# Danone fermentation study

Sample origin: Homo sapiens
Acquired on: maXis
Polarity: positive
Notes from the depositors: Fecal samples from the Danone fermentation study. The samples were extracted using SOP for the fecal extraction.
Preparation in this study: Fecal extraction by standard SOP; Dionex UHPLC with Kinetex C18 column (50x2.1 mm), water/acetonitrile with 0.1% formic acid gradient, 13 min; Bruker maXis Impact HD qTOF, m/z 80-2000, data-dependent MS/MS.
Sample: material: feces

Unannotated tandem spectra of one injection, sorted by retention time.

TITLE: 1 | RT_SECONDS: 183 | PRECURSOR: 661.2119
M/Z,Relative
151.0374,9.9
177.0560,8.9
181.0497,100.0
295.0963,23.9
301.1066,14.6
313.1016,22.5
319.1188,14.5
341.1575,9.4
343.1004,16.5
351.1790,9.5

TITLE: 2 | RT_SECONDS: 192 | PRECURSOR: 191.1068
M/Z,Relative
93.0692,7.7
101.0617,7.1
107.0545,8.8
109.1011,7.7
131.0840,11.0
163.1108,15.4
167.9668,11.0
173.0101,8.0
173.0948,9.9
191.1042,100.0

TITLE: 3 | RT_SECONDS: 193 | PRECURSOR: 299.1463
M/Z,Relative
101.0632,8.1
107.0490,8.3
125.0983,9.6
165.0670,8.3
211.1786,8.7
241.1478,8.9
265.1343,8.5
265.1669,12.1
283.1561,9.3
299.1466,100.0

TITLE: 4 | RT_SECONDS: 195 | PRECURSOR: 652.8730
M/Z,Relative
89.0606,19.1
133.0854,21.7
177.1115,17.0
337.1053,100.0
338.1093,14.9
641.8859,13.1
642.3881,8.1
644.3658,27.1
644.8630,23.1
645.3649,11.5

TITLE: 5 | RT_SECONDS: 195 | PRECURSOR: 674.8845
M/Z,Relative
89.0604,43.3
133.0850,100.0
309.1339,34.0
365.1399,53.4
393.2122,34.4
666.3676,79.0
666.8677,42.1
667.3832,35.6
673.2576,41.7
674.8833,88.3

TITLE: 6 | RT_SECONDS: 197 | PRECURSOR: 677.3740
M/Z,Relative
133.0863,17.5
337.1050,15.4
365.1392,27.5
437.2383,9.1
666.3827,24.7
666.8779,14.4
674.3555,22.9
674.8761,18.0
675.3875,17.6
677.3648,100.0

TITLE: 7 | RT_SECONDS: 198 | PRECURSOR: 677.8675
M/Z,Relative
89.0610,15.4
133.0869,30.1
365.1327,29.6
666.3777,35.0
666.8735,18.9
674.3568,23.5
674.8632,25.2
675.3822,27.6
675.8782,18.0
677.8655,100.0

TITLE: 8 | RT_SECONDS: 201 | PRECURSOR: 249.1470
M/Z,Relative
134.9838,8.0
179.0718,7.8
184.0798,8.7
191.1092,7.3
197.0089,12.6
204.1417,9.0
204.9384,7.8
207.0746,9.7
239.1081,13.4
249.1453,100.0

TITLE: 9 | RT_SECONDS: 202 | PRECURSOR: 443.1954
M/Z,Relative
151.0726,16.5
167.1099,16.2
203.1269,22.0
217.1325,15.6
233.0803,16.2
259.0883,47.4
272.1319,15.3
277.0932,32.7
441.2662,15.6
443.1942,100.0

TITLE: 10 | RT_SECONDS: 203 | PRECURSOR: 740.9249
M/Z,Relative
134.0955,24.4
177.1085,32.4
393.2043,26.2
721.9282,24.1
729.9391,31.5
732.4142,47.9
732.9227,34.9
733.4232,24.1
738.4487,35.2
740.9143,100.0

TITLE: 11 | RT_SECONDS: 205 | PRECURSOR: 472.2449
M/Z,Relative
168.0659,11.1
180.1024,100.0
181.1006,17.5
303.1715,30.3
304.1753,10.1
345.1833,11.7
347.1627,42.4
348.1653,14.5
469.2910,8.6
472.2446,63.1

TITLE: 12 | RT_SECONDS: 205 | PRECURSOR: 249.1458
M/Z,Relative
118.0013,7.3
142.0492,7.8
146.0789,7.1
151.0740,9.4
157.0338,7.8
160.0719,7.6
181.1306,6.9
229.0880,6.9
245.0306,8.9
249.1465,100.0

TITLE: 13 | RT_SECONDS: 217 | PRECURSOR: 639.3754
M/Z,Relative
285.1501,10.8
329.1533,17.7
343.1689,25.2
344.1727,48.9
468.2494,80.7
469.2568,39.3
593.3358,100.0
594.3384,32.7
637.3683,11.3
639.3820,65.5

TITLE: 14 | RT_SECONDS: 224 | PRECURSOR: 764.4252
M/Z,Relative
168.0663,13.9
168.1059,8.9
180.1034,100.0
181.1058,14.9
213.1181,7.7
333.1422,10.5
335.1557,9.5
460.2461,98.5
461.2505,33.9
764.4243,35.4

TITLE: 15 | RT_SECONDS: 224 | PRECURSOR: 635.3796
M/Z,Relative
295.1622,9.4
319.1443,10.1
321.1657,11.5
329.1847,100.0
330.2677,8.7
337.1096,16.1
343.1620,10.0
365.1897,8.9
381.1685,10.1
633.3109,8.9

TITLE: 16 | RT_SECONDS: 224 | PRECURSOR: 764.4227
M/Z,Relative
168.0647,16.8
180.1021,100.0
181.1066,8.8
183.0993,11.8
303.1732,13.4
460.1908,12.0
460.2428,87.6
461.2481,38.6
762.3738,8.5
764.4247,40.0

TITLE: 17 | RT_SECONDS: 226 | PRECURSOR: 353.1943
M/Z,Relative
95.0854,5.3
135.0775,5.7
293.1870,6.4
299.2038,5.4
316.1898,21.3
317.1951,6.7
334.1967,9.4
335.1878,12.5
351.2119,59.4
353.1942,100.0

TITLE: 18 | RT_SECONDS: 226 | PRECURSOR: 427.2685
M/Z,Relative
97.0666,5.4
126.0901,5.5
131.0831,6.4
223.0941,6.0
301.1895,6.7
311.2169,7.2
323.1829,5.6
391.2074,5.7
425.2175,25.3
427.2676,100.0

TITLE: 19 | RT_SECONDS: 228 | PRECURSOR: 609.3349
M/Z,Relative
180.1020,100.0
181.1063,19.1
303.1703,51.6
337.1012,15.0
347.1633,11.4
359.2043,11.6
484.2440,10.4
484.2814,14.8
607.3160,14.3
609.3273,48.9

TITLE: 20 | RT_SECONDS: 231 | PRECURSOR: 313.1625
M/Z,Relative
93.0667,5.2
105.0317,12.1
149.0594,100.0
150.0649,5.2
167.0359,4.6
275.1987,5.7
277.2237,5.5
294.2126,5.3
296.1901,4.2
313.1588,17.5

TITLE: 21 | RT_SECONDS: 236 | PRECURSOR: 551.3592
M/Z,Relative
272.1523,7.7
299.1749,34.4
300.1835,47.9
301.1910,42.2
302.1952,9.9
426.2755,38.9
427.2803,14.4
549.2949,7.0
549.3449,44.7
551.3593,100.0

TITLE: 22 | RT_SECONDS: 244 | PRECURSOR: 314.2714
M/Z,Relative
105.0324,13.0
128.1432,42.8
149.0599,100.0
150.0608,9.1
173.1183,5.7
277.2149,11.8
278.2194,6.0
295.2258,9.8
312.2157,5.8
314.2686,18.8

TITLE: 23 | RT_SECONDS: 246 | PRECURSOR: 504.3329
M/Z,Relative
179.1150,14.8
221.1528,15.3
267.1599,14.4
273.2184,13.7
293.2033,18.8
444.3098,31.5
501.2703,12.5
502.2835,16.5
502.3227,12.5
504.3360,100.0

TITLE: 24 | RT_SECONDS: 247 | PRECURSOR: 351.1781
M/Z,Relative
169.1014,3.8
207.1313,3.4
231.0604,3.1
234.1731,3.2
291.1908,3.9
305.1277,5.4
317.1799,4.0
349.1631,3.6
349.1913,7.6
351.1773,100.0

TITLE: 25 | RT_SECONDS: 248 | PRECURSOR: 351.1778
M/Z,Relative
119.0840,6.4
159.1013,5.2
233.1611,7.2
249.1442,5.0
309.1285,5.6
335.2251,5.7
349.1591,7.7
349.2027,8.4
349.2609,5.6
351.1791,100.0

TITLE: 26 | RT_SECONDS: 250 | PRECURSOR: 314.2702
M/Z,Relative
105.0332,5.6
142.1587,9.2
149.0599,100.0
150.0626,12.5
154.1216,5.6
172.1324,19.2
173.1368,5.5
278.2493,7.0
296.2584,8.8
314.2713,56.1

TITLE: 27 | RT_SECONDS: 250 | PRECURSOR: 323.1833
M/Z,Relative
143.0788,5.5
163.1125,5.4
167.0851,6.9
175.1090,6.3
209.1434,5.4
234.8064,5.8
244.0742,5.2
289.1785,12.2
307.1689,5.4
323.1826,100.0

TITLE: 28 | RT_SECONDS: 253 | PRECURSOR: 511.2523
M/Z,Relative
139.0735,6.7
225.0788,5.5
267.1221,11.3
281.1333,5.8
351.1829,5.3
477.2857,5.0
508.3404,4.9
509.2377,6.1
509.2791,22.3
511.2516,100.0

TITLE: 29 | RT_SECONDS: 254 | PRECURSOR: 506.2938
M/Z,Relative
137.0607,38.3
143.0562,30.5
143.1052,51.1
150.0990,29.8
181.1098,52.5
245.1367,74.5
257.1905,32.6
307.1599,32.6
471.2568,36.2
503.2903,100.0

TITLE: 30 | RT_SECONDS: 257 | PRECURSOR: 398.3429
M/Z,Relative
139.1114,3.5
149.0949,2.4
175.1480,2.8
199.1545,2.6
203.1082,2.9
283.2056,2.4
361.2382,2.8
396.2234,3.1
396.2628,3.3
398.3417,100.0
